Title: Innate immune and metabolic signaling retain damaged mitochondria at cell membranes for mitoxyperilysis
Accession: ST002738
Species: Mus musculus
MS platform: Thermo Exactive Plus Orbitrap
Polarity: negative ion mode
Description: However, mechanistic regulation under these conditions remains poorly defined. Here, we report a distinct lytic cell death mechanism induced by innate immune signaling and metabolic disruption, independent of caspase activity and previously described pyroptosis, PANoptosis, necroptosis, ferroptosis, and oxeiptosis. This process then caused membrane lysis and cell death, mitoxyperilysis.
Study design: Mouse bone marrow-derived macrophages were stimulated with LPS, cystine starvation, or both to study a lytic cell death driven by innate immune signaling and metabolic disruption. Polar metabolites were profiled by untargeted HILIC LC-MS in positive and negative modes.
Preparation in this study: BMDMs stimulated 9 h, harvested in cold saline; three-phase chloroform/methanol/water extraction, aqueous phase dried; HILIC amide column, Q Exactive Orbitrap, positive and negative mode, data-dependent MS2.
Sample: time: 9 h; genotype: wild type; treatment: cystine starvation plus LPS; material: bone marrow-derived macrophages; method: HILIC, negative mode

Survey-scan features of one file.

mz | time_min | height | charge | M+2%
138.0196 | 42.02 | 1.1e5 | - | -
243.1962 | 42.02 | 1.1e5 | - | -
152.0465 | 42.02 | 1.0e5 | - | -
174.9468 | 42.02 | 1.0e5 | - | -
127.0513 | 42.02 | 1.0e5 | - | -
108.0203 | 42.02 | 9.9e4 | - | -
140.0465 | 42.02 | 9.2e4 | - | -
128.0353 | 42.02 | 9.0e4 | - | -
315.2537 | 42.02 | 8.7e4 | - | -
138.0309 | 42.02 | 8.4e4 | - | -
123.0199 | 42.02 | 7.7e4 | - | -
78.9587 | 42.02 | 7.7e4 | - | -
101.0356 | 42.02 | 7.3e4 | - | -
155.0462 | 42.02 | 6.5e4 | - | -
164.0466 | 42.02 | 6.4e4 | - | -
126.0309 | 42.02 | 5.6e4 | - | -
277.1441 | 42.02 | 5.5e4 | - | -
255.1963 | 42.02 | 5.5e4 | - | -
150.0309 | 42.02 | 5.2e4 | - | -
311.2225 | 42.02 | 4.9e4 | - | -
153.0305 | 42.02 | 4.7e4 | - | -
171.8316 | 42.02 | 4.1e4 | - | -
93.0093 | 42.02 | 4.0e4 | - | -
158.8709 | 42.02 | 3.7e4 | - | -
127.0149 | 42.02 | 3.7e4 | - | -
66.0093 | 42.02 | 3.4e4 | - | -
80.0013 | 42.02 | 3.2e4 | - | -
168.0414 | 42.02 | 2.9e4 | - | -
114.9363 | 42.06 | 7.0e5 | - | -
213.1860 | 42.06 | 5.1e5 | 1 | -
91.0301 | 42.06 | 4.5e5 | - | -
265.1476 | 42.06 | 4.2e5 | - | -
116.9345 | 42.06 | 3.4e5 | - | -
82.0296 | 42.06 | 3.4e5 | - | -
269.2119 | 42.06 | 2.9e5 | 1 | -
271.2275 | 42.06 | 2.7e5 | - | -
136.0516 | 42.06 | 2.0e5 | - | -
134.0360 | 42.06 | 2.0e5 | - | -
148.0517 | 42.06 | 1.9e5 | - | -
167.8367 | 42.06 | 1.7e5 | - | -
121.0407 | 42.06 | 1.4e5 | - | -
169.8338 | 42.06 | 1.3e5 | - | -
227.0047 | 42.06 | 1.1e5 | - | -
124.0516 | 42.06 | 1.1e5 | - | -
110.0360 | 42.06 | 1.0e5 | - | -
139.0512 | 42.06 | 8.2e4 | - | -
112.0404 | 42.06 | 7.8e4 | - | -
119.0250 | 42.06 | 6.7e4 | - | -
120.0203 | 42.06 | 6.6e4 | - | -
166.0621 | 42.06 | 6.3e4 | - | -
283.2274 | 42.06 | 6.3e4 | - | -
94.0297 | 42.06 | 5.5e4 | - | -
150.0668 | 42.06 | 5.4e4 | - | -
154.0622 | 42.06 | 5.2e4 | - | -
98.0359 | 42.06 | 4.5e4 | - | -
225.1857 | 42.06 | 4.4e4 | - | -
81.0456 | 42.06 | 4.3e4 | - | -
169.0619 | 42.06 | 4.3e4 | - | -
285.2431 | 42.06 | 4.3e4 | - | -
178.0622 | 42.06 | 4.1e4 | - | -
100.0404 | 42.06 | 4.0e4 | - | -
151.0513 | 42.06 | 3.9e4 | - | -
146.0359 | 42.06 | 3.6e4 | - | -
182.0571 | 42.06 | 3.3e4 | - | -
111.0563 | 42.06 | 3.3e4 | - | -
116.0254 | 42.06 | 3.1e4 | - | -
149.0467 | 42.06 | 3.1e4 | - | -
67.0297 | 42.06 | 3.1e4 | - | -
166.9838 | 42.10 | 9.0e5 | - | -
241.2172 | 42.10 | 8.0e5 | 1 | -
325.1842 | 42.10 | 6.4e5 | - | -
297.2433 | 42.10 | 5.1e5 | 1 | -
311.1685 | 42.10 | 4.3e5 | - | -
339.1999 | 42.10 | 4.1e5 | - | -
239.9699 | 42.10 | 3.0e5 | - | -
154.9474 | 42.10 | 2.0e5 | - | -
299.2589 | 42.10 | 1.8e5 | - | -
239.0595 | 42.10 | 1.7e5 | - | -
130.0411 | 42.10 | 1.6e5 | - | -
253.2170 | 42.10 | 1.5e5 | - | -
241.9681 | 42.10 | 1.3e5 | - | -
132.0567 | 42.10 | 1.2e5 | - | -
120.0567 | 42.10 | 9.2e4 | - | -
223.0282 | 42.10 | 8.5e4 | - | -
295.2276 | 42.10 | 8.2e4 | - | -
215.9155 | 42.10 | 7.0e4 | - | -
118.0411 | 42.10 | 6.9e4 | - | -
203.8688 | 42.10 | 6.9e4 | - | -
123.0564 | 42.10 | 6.3e4 | - | -
105.0458 | 42.10 | 6.3e4 | - | -
267.2326 | 42.10 | 6.2e4 | - | -
205.8670 | 42.10 | 6.2e4 | - | -
145.0521 | 42.10 | 6.1e4 | - | -
163.0626 | 42.10 | 6.0e4 | - | -
151.0399 | 42.10 | 6.0e4 | - | -
311.2589 | 42.10 | 5.7e4 | - | -
250.1446 | 42.10 | 5.5e4 | - | -
175.0625 | 42.10 | 5.3e4 | - | -
138.0673 | 42.10 | 4.9e4 | - | -
327.2539 | 42.10 | 4.0e4 | - | -
